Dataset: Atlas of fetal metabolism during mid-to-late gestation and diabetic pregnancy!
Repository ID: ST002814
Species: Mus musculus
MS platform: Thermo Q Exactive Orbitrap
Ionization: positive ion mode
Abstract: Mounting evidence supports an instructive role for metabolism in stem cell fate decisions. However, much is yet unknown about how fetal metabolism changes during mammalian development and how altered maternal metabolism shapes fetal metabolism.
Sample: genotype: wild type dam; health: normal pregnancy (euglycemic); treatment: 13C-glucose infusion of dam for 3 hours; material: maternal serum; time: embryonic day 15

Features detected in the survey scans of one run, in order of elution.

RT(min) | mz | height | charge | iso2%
17.64 | 490.8204 | 9.3e3 | - | -
17.64 | 450.8022 | 7.3e3 | - | -
17.64 | 332.8406 | 7.3e3 | - | -
17.64 | 516.8413 | 6.9e3 | - | -
17.64 | 212.9111 | 6.4e3 | - | -
17.64 | 596.7843 | 6.4e3 | - | -
17.64 | 282.8796 | 6.0e3 | - | -
17.64 | 368.8182 | 5.9e3 | - | -
17.64 | 472.7843 | 4.5e3 | - | -
17.70 | 266.8646 | 7.6e4 | - | -
17.70 | 208.9381 | 1.7e4 | - | -
17.70 | 574.8025 | 1.3e4 | - | -
17.70 | 212.1731 | 1.3e4 | - | -
17.70 | 390.8644 | 9.0e3 | - | -
17.70 | 316.8672 | 8.2e3 | - | -
17.70 | 244.9240 | 7.3e3 | - | -
17.70 | 512.8028 | 7.0e3 | - | -
17.70 | 304.8615 | 6.9e3 | - | -
17.70 | 268.9013 | 5.9e3 | - | -
17.70 | 434.8285 | 5.8e3 | - | -
17.70 | 344.8532 | 5.6e3 | - | -
17.70 | 412.8209 | 3.9e3 | - | -
17.70 | 150.0262 | 3.7e3 | - | -
17.75 | 328.8644 | 3.8e4 | - | -
17.75 | 156.9450 | 2.9e4 | - | -
17.75 | 212.0124 | 2.4e4 | - | -
17.75 | 350.8464 | 2.4e4 | - | -
17.75 | 290.8830 | 1.7e4 | - | -
17.75 | 196.8773 | 1.6e4 | - | -
17.75 | 412.8466 | 1.3e4 | - | -
17.75 | 200.9349 | 1.0e4 | - | -
17.75 | 152.9718 | 9.7e3 | - | -
17.75 | 558.8284 | 7.7e3 | - | -
17.75 | 356.8545 | 7.5e3 | - | -
17.75 | 212.9401 | 7.2e3 | - | -
17.75 | 144.9461 | 6.1e3 | - | -
17.75 | 218.8591 | 5.4e3 | - | -
17.75 | 338.8491 | 4.7e3 | - | -
17.75 | 330.8618 | 4.5e3 | - | -
17.81 | 184.9195 | 1.8e5 | - | -
17.81 | 222.9166 | 2.1e4 | - | -
17.81 | 272.0318 | 1.8e4 | - | -
17.81 | 334.8726 | 1.6e4 | - | -
17.81 | 234.9220 | 1.5e4 | - | -
17.81 | 290.9088 | 1.3e4 | - | -
17.81 | 394.8445 | 1.2e4 | - | -
17.81 | 500.8676 | 1.1e4 | - | -
17.81 | 266.9060 | 1.0e4 | - | -
17.81 | 196.9373 | 7.7e3 | - | -
17.81 | 228.0059 | 7.2e3 | - | -
17.81 | 258.8514 | 7.0e3 | - | -
17.81 | 322.9013 | 7.0e3 | - | -
17.81 | 382.8406 | 6.2e3 | - | -
17.81 | 192.9644 | 5.9e3 | - | -
17.81 | 476.7923 | 5.8e3 | - | -
17.81 | 398.8143 | 5.4e3 | - | -
17.81 | 372.8612 | 5.3e3 | - | -
17.81 | 418.8550 | 4.3e3 | - | -
17.81 | 182.9485 | 4.3e3 | - | -
17.81 | 456.8098 | 4.0e3 | - | -
17.81 | 110.0601 | 3.5e3 | - | -
17.88 | 250.8906 | 5.0e4 | - | -
17.88 | 212.0628 | 3.0e4 | - | -
17.88 | 312.8906 | 2.9e4 | - | -
17.88 | 142.0261 | 2.1e4 | - | -
17.88 | 158.9215 | 1.7e4 | - | -
17.88 | 218.0417 | 1.5e4 | - | -
17.88 | 396.8727 | 1.0e4 | - | -
17.88 | 454.8115 | 8.8e3 | - | -
17.88 | 235.9560 | 8.4e3 | - | -
17.88 | 220.8955 | 8.0e3 | - | -
17.88 | 300.8937 | 7.4e3 | - | -
17.88 | 356.0136 | 7.2e3 | - | -
17.88 | 144.9082 | 6.4e3 | - | -
17.88 | 242.8774 | 6.3e3 | - | -
17.88 | 374.8906 | 6.2e3 | - | -
17.88 | 542.8548 | 5.4e3 | - | -
17.88 | 312.0242 | 5.3e3 | - | -
17.88 | 560.7749 | 5.3e3 | - | -
17.88 | 322.8755 | 4.5e3 | - | -
17.88 | 377.9954 | 4.4e3 | - | -
17.88 | 189.1479 | 4.2e3 | - | -
17.88 | 331.0005 | 4.2e3 | - | -
17.94 | 180.9034 | 2.3e4 | - | -
17.94 | 211.9564 | 1.2e4 | - | -
17.94 | 228.9091 | 1.2e4 | - | -
17.94 | 274.9093 | 1.0e4 | - | -
17.94 | 278.9111 | 7.6e3 | - | -
17.94 | 380.8972 | 6.1e3 | - | -
17.94 | 344.8821 | 5.6e3 | - | -
17.94 | 219.0259 | 4.5e3 | - | -
17.94 | 175.9692 | 4.4e3 | - | -
17.94 | 215.1018 | 3.6e3 | - | -
17.94 | 300.2003 | 3.3e3 | - | -
18.00 | 212.1266 | 3.2e4 | - | -
18.00 | 234.9169 | 2.8e4 | - | -
18.00 | 356.8880 | 1.5e4 | - | -
18.00 | 180.9634 | 1.0e4 | - | -
18.00 | 144.9736 | 4.9e3 | - | -
18.00 | 288.1948 | 4.2e3 | - | -
18.00 | 210.0712 | 4.2e3 | - | -
18.06 | 378.8721 | 1.9e4 | - | -
18.06 | 175.1184 | 1.8e4 | - | -
18.06 | 289.9328 | 1.7e4 | - | -
18.06 | 312.8987 | 1.4e4 | - | -
18.06 | 484.8931 | 7.2e3 | - | -
18.06 | 544.8014 | 6.7e3 | - | -
18.06 | 358.9168 | 6.6e3 | - | -
18.06 | 202.8853 | 5.8e3 | - | -
18.06 | 200.1638 | 4.1e3 | - | -
18.11 | 296.9168 | 1.8e4 | - | -
18.11 | 290.9167 | 9.4e3 | - | -
18.11 | 478.8288 | 5.6e3 | - | -
18.11 | 460.8180 | 5.1e3 | - | -
18.11 | 440.8346 | 4.3e3 | - | -
18.18 | 168.9455 | 1.1e5 | - | -
18.18 | 206.9428 | 1.4e4 | - | -
18.18 | 274.9350 | 1.1e4 | - | -
18.18 | 212.1351 | 7.6e3 | - | -
18.18 | 177.0854 | 4.4e3 | - | -
18.24 | 128.9532 | 1.9e5 | - | -
18.24 | 228.9501 | 1.4e4 | - | -
18.24 | 184.9607 | 1.2e4 | - | -
18.24 | 306.9270 | 8.8e3 | - | -
18.24 | 318.8991 | 8.7e3 | - | -
18.24 | 328.9086 | 5.9e3 | - | -
18.24 | 226.9034 | 4.9e3 | - | -
18.24 | 266.9136 | 4.5e3 | - | -
18.30 | 140.9710 | 3.9e4 | - | -
18.30 | 212.0626 | 2.9e4 | - | -
18.30 | 186.9113 | 9.0e3 | - | -
18.30 | 540.8292 | 5.7e3 | - | -
18.30 | 394.8729 | 5.1e3 | - | -
18.30 | 538.7951 | 4.6e3 | - | -
18.30 | 400.8543 | 4.5e3 | - | -
18.36 | 212.1300 | 2.6e4 | - | -
18.36 | 434.8653 | 1.6e4 | - | -
18.36 | 528.8266 | 5.0e3 | - | -
18.36 | 216.1226 | 3.8e3 | - | -
18.42 | 106.9716 | 9.2e3 | - | -
18.42 | 362.0214 | 5.4e3 | - | -
18.42 | 186.1232 | 4.4e3 | - | -
18.42 | 432.2361 | 3.6e3 | - | -
18.48 | 438.8375 | 2.1e4 | - | -
18.48 | 390.8754 | 1.6e4 | - | -
18.48 | 213.0936 | 1.5e4 | - | -
18.48 | 250.9322 | 9.3e3 | - | -
18.48 | 462.8552 | 6.8e3 | - | -
18.48 | 284.9191 | 5.9e3 | - | -
18.48 | 149.0593 | 4.8e3 | - | -
18.48 | 391.9096 | 4.7e3 | - | -
18.54 | 212.1261 | 3.5e4 | - | -
18.54 | 141.1130 | 1.1e4 | - | -
18.54 | 468.8525 | 5.8e3 | - | -
18.54 | 118.1001 | 5.8e3 | - | -
18.54 | 360.8633 | 4.8e3 | - | -
18.60 | 552.8334 | 5.7e3 | - | -
18.60 | 242.9060 | 5.6e3 | - | -
18.60 | 236.9974 | 5.5e3 | - | -
18.60 | 257.9316 | 4.1e3 | - | -
18.60 | 198.1228 | 3.8e3 | - | -
18.60 | 236.1115 | 3.6e3 | - | -
18.71 | 362.8961 | 1.6e4 | - | -
18.71 | 300.9091 | 4.7e3 | - | -
18.78 | 159.1012 | 4.0e3 | - | -
18.78 | 180.1012 | 3.8e3 | - | -
18.84 | 171.1122 | 3.4e5 | - | -
18.84 | 142.9476 | 4.3e4 | - | -
18.84 | 212.1301 | 3.1e4 | - | -
18.84 | 164.9295 | 2.9e4 | - | -
18.84 | 422.8622 | 1.9e4 | - | -
18.84 | 406.8857 | 1.3e4 | - | -
18.84 | 262.9370 | 1.2e4 | - | -
18.84 | 367.9097 | 1.0e4 | - | -
18.84 | 458.8837 | 9.7e3 | - | -
18.84 | 524.8550 | 8.2e3 | - | -
18.84 | 159.9951 | 7.0e3 | - | -
18.84 | 522.8208 | 6.7e3 | - | -
18.84 | 117.0658 | 4.9e3 | - | -
18.84 | 147.1011 | 3.9e3 | - | -
18.84 | 154.0858 | 3.5e3 | - | -
18.90 | 342.1684 | 5.8e3 | - | -
18.90 | 187.1321 | 4.1e3 | - | -
18.96 | 186.1062 | 3.8e3 | - | -
19.02 | 212.0533 | 1.0e4 | - | -
19.02 | 354.0342 | 5.3e3 | - | -
19.02 | 111.0804 | 4.0e3 | - | -
19.02 | 216.1588 | 3.8e3 | - | -
19.08 | 212.0135 | 3.3e4 | - | -
19.08 | 384.9038 | 1.1e4 | - | -
19.08 | 240.9176 | 5.1e3 | - | -
19.08 | 136.0423 | 4.5e3 | - | -
19.08 | 215.1568 | 3.9e3 | - | -
19.14 | 116.1069 | 4.5e3 | - | -
19.14 | 286.2001 | 3.8e3 | - | -
19.20 | 212.0806 | 1.2e4 | - | -
19.20 | 221.0161 | 9.2e3 | - | -
19.20 | 271.0893 | 3.6e3 | - | -
19.25 | 143.0391 | 1.5e5 | - | -
19.25 | 296.9247 | 4.1e4 | - | -
19.25 | 212.1174 | 9.0e3 | - | -
19.25 | 440.8731 | 7.3e3 | - | -
19.25 | 224.1275 | 5.9e3 | - | -
19.25 | 460.8600 | 4.1e3 | - | -
19.31 | 216.1226 | 3.6e3 | - | -
19.31 | 445.1629 | 3.4e3 | - | -
19.38 | 218.9478 | 2.9e4 | - | -
19.38 | 102.0130 | 8.2e3 | - | -
19.38 | 405.1977 | 5.2e3 | - | -
19.38 | 177.0853 | 4.3e3 | - | -
19.43 | 212.1044 | 2.8e4 | - | -
19.43 | 335.1560 | 3.9e3 | - | -
19.43 | 175.9894 | 3.6e3 | - | -
19.55 | 144.0425 | 7.3e3 | - | -
19.55 | 147.0759 | 5.4e3 | - | -
19.55 | 208.0885 | 3.9e3 | - | -
19.61 | 212.1753 | 3.8e4 | - | -
19.61 | 220.9243 | 1.2e4 | - | -
19.61 | 275.9768 | 9.8e3 | - | -
19.61 | 280.9824 | 7.8e3 | - | -
19.61 | 223.9791 | 7.8e3 | - | -
19.61 | 189.1479 | 4.5e3 | - | -
19.68 | 194.0975 | 4.6e3 | - | -
19.68 | 187.1070 | 4.1e3 | - | -
19.68 | 276.9897 | 4.0e3 | - | -
19.68 | 206.1018 | 4.0e3 | - | -
19.68 | 136.0423 | 3.8e3 | - | -
19.74 | 212.1026 | 2.6e4 | - | -
19.74 | 202.0679 | 2.0e4 | - | -
19.74 | 212.0506 | 7.9e3 | - | -
19.74 | 172.1690 | 4.4e3 | - | -
19.74 | 300.2002 | 4.3e3 | - | -
19.74 | 198.1484 | 3.7e3 | - | -
19.80 | 212.1785 | 3.0e4 | - | -
19.85 | 376.9366 | 4.6e3 | - | -
19.85 | 186.0448 | 3.9e3 | - | -
19.85 | 180.1012 | 3.7e3 | - | -
19.91 | 213.0936 | 1.7e4 | - | -
19.91 | 212.1153 | 7.4e3 | - | -
19.91 | 476.8500 | 5.5e3 | - | -
19.91 | 186.1062 | 3.9e3 | - | -
20.03 | 212.0109 | 3.9e4 | - | -
20.03 | 221.9787 | 5.4e3 | - | -
20.03 | 181.1216 | 4.1e3 | - | -
20.03 | 221.0731 | 3.8e3 | - | -
20.10 | 212.1749 | 3.8e4 | - | -
20.10 | 212.0532 | 9.8e3 | - | -
20.10 | 133.0968 | 6.6e3 | - | -
20.10 | 198.1228 | 3.6e3 | - | -
20.15 | 212.1268 | 3.9e4 | - | -
20.15 | 212.0637 | 2.2e4 | - | -
20.15 | 454.8668 | 9.3e3 | - | -
20.15 | 118.1001 | 5.1e3 | - | -
20.15 | 91.0539 | 4.3e3 | - | -
20.15 | 498.8450 | 4.3e3 | - | -
20.21 | 124.0391 | 4.4e3 | - | -
20.21 | 141.0653 | 3.5e3 | - | -
20.27 | 554.8108 | 6.2e3 | - | -
20.27 | 189.1225 | 4.3e3 | - | -
20.33 | 212.0605 | 3.6e4 | - | -
20.33 | 101.0711 | 4.4e3 | - | -
20.39 | 198.1117 | 4.0e3 | - | -
20.39 | 183.1373 | 3.6e3 | - | -
20.39 | 215.1568 | 3.6e3 | - | -
20.45 | 360.8627 | 4.1e3 | - | -
20.45 | 213.9949 | 3.6e3 | - | -
20.50 | 453.8802 | 4.6e3 | - | -
20.56 | 212.0578 | 2.2e4 | - | -
20.56 | 240.0469 | 1.1e4 | - | -
20.56 | 235.9767 | 7.8e3 | - | -
20.56 | 690.7930 | 5.1e3 | - | -
20.56 | 178.9556 | 4.9e3 | - | -
20.56 | 355.9079 | 4.7e3 | - | -
20.56 | 188.0913 | 4.5e3 | - | -
20.56 | 335.9431 | 3.8e3 | - | -
20.62 | 297.9588 | 4.9e4 | - | -
20.62 | 340.9142 | 3.0e4 | - | -
20.62 | 282.9240 | 1.1e4 | - | -
20.62 | 212.0511 | 1.0e4 | - | -
20.62 | 471.8814 | 8.0e3 | - | -
20.62 | 298.9580 | 5.8e3 | - | -
20.62 | 308.0895 | 5.5e3 | - | -
20.62 | 299.9556 | 5.3e3 | - | -
20.68 | 352.9363 | 1.0e4 | - | -
20.68 | 316.9897 | 8.5e3 | - | -
20.68 | 462.8805 | 6.8e3 | - | -
20.68 | 313.9324 | 5.4e3 | - | -
20.68 | 244.9322 | 5.3e3 | - | -
20.68 | 322.9086 | 5.3e3 | - | -
20.68 | 161.0496 | 4.4e3 | - | -
20.68 | 279.0920 | 3.9e3 | - | -
20.68 | 168.0956 | 3.9e3 | - | -
20.74 | 212.0619 | 3.9e4 | - | -
20.74 | 119.0854 | 4.0e3 | - | -
20.86 | 162.0700 | 1.5e4 | - | -
20.86 | 239.0130 | 6.1e3 | - | -
20.86 | 516.8552 | 5.9e3 | - | -
20.86 | 235.1165 | 5.0e3 | - | -
20.86 | 204.1590 | 4.6e3 | - | -
20.91 | 219.9819 | 5.0e4 | - | -
20.91 | 418.8912 | 4.5e4 | - | -
20.91 | 274.9428 | 3.4e4 | - | -
20.91 | 375.9356 | 3.1e4 | - | -
20.91 | 271.1421 | 7.0e3 | - | -
20.91 | 511.8996 | 6.3e3 | - | -
20.91 | 201.1229 | 5.2e3 | - | -
20.91 | 412.8855 | 5.0e3 | - | -
20.91 | 147.1011 | 4.5e3 | - | -
20.91 | 374.9427 | 4.3e3 | - | -
20.91 | 268.1026 | 4.0e3 | - | -
20.91 | 206.1381 | 3.6e3 | - | -
20.91 | 161.0915 | 3.5e3 | - | -
20.97 | 198.0003 | 5.0e4 | - | -
20.97 | 378.8988 | 3.7e4 | - | -
20.97 | 215.0153 | 1.3e4 | - | -
20.97 | 572.8239 | 7.9e3 | - | -
20.97 | 118.0523 | 4.6e3 | - | -
20.97 | 161.0954 | 4.3e3 | - | -
21.03 | 199.9969 | 6.1e3 | - | -
21.03 | 115.0946 | 5.7e3 | - | -
21.03 | 394.9664 | 5.4e3 | - | -
21.03 | 280.8977 | 5.0e3 | - | -
21.08 | 216.0470 | 2.1e4 | - | -
21.08 | 313.9534 | 9.5e3 | - | -
21.08 | 276.9899 | 4.0e3 | - | -
21.15 | 353.9335 | 6.1e3 | - | -
21.15 | 191.1098 | 5.5e3 | - | -
21.20 | 374.9016 | 5.0e4 | 1 | -
21.20 | 145.0184 | 2.3e4 | - | -
21.20 | 257.9663 | 1.2e4 | - | -
21.20 | 277.9681 | 8.5e3 | - | -
21.20 | 137.0805 | 6.3e3 | - | -
21.20 | 148.0963 | 5.9e3 | - | -
21.20 | 196.1172 | 4.6e3 | - | -
21.20 | 180.1012 | 4.1e3 | - | -
21.20 | 186.1062 | 3.9e3 | - | -
21.26 | 171.1122 | 3.9e5 | - | -
21.26 | 212.0142 | 3.5e4 | - | -
21.26 | 76.0397 | 2.5e4 | - | -
21.26 | 196.9662 | 1.9e4 | - | -
21.26 | 360.9007 | 9.7e3 | - | -
21.26 | 113.0597 | 7.0e3 | - | -
21.26 | 355.9446 | 6.5e3 | - | -
21.26 | 338.8931 | 5.9e3 | - | -
21.26 | 199.0133 | 4.7e3 | - | -
21.26 | 189.1782 | 4.7e3 | - | -
21.26 | 176.1273 | 4.2e3 | - | -
21.26 | 101.0598 | 3.9e3 | - | -
21.32 | 155.9896 | 1.1e4 | - | -
21.32 | 278.9267 | 8.0e3 | - | -
21.32 | 359.9164 | 4.2e3 | - | -
21.32 | 187.1070 | 4.0e3 | - | -
21.32 | 117.1386 | 3.9e3 | - | -
21.37 | 212.1362 | 1.5e4 | - | -
21.37 | 415.9120 | 5.1e3 | - | -
21.37 | 225.1219 | 4.3e3 | - | -
21.43 | 212.1771 | 4.4e4 | - | -
21.43 | 212.1145 | 8.9e3 | - | -
21.43 | 118.1202 | 5.7e3 | - | -
21.43 | 232.1641 | 4.9e3 | - | -
21.43 | 300.2003 | 4.0e3 | - | -
21.49 | 188.1751 | 4.5e4 | - | -
21.49 | 178.9681 | 2.2e4 | - | -
21.49 | 538.8370 | 1.4e4 | - | -
21.49 | 169.0853 | 5.0e3 | - | -
21.49 | 216.1225 | 4.8e3 | - | -
21.49 | 113.0960 | 3.7e3 | - | -
21.49 | 215.1567 | 3.4e3 | - | -
21.49 | 151.0861 | 3.4e3 | - | -
21.55 | 275.9421 | 1.1e4 | - | -
21.55 | 331.9427 | 6.9e3 | - | -
21.55 | 242.1569 | 6.3e3 | - | -
21.55 | 229.1534 | 5.6e3 | - | -
21.55 | 656.8057 | 5.0e3 | - | -
21.55 | 232.1171 | 4.0e3 | - | -
21.61 | 284.1955 | 3.3e4 | 1 | -
21.61 | 163.0288 | 2.4e4 | - | -
21.61 | 390.0110 | 4.5e3 | - | -
21.66 | 173.0163 | 5.0e4 | - | -
21.66 | 212.1275 | 4.3e4 | - | -
21.66 | 162.0448 | 1.1e4 | - | -
21.66 | 118.0054 | 7.6e3 | - | -
21.66 | 347.9645 | 6.2e3 | - | -
21.66 | 315.0784 | 5.8e3 | - | -
21.66 | 244.1166 | 5.8e3 | - | -
21.66 | 212.0689 | 5.5e3 | - | -
21.66 | 466.9259 | 5.4e3 | - | -
21.66 | 88.0581 | 4.4e3 | - | -
21.72 | 180.0022 | 1.3e4 | - | -
21.72 | 275.9557 | 7.8e3 | - | -
21.72 | 188.0239 | 6.1e3 | - | -
21.72 | 186.1231 | 4.6e3 | - | -
21.72 | 498.8446 | 4.3e3 | - | -
21.72 | 331.0005 | 4.2e3 | - | -
21.72 | 206.1018 | 4.2e3 | - | -
21.72 | 234.9662 | 3.9e3 | - | -
21.72 | 236.1114 | 3.9e3 | - | -
21.78 | 197.0162 | 1.2e5 | - | -
21.78 | 273.9589 | 1.1e5 | - | -
21.78 | 251.9771 | 4.3e4 | - | -
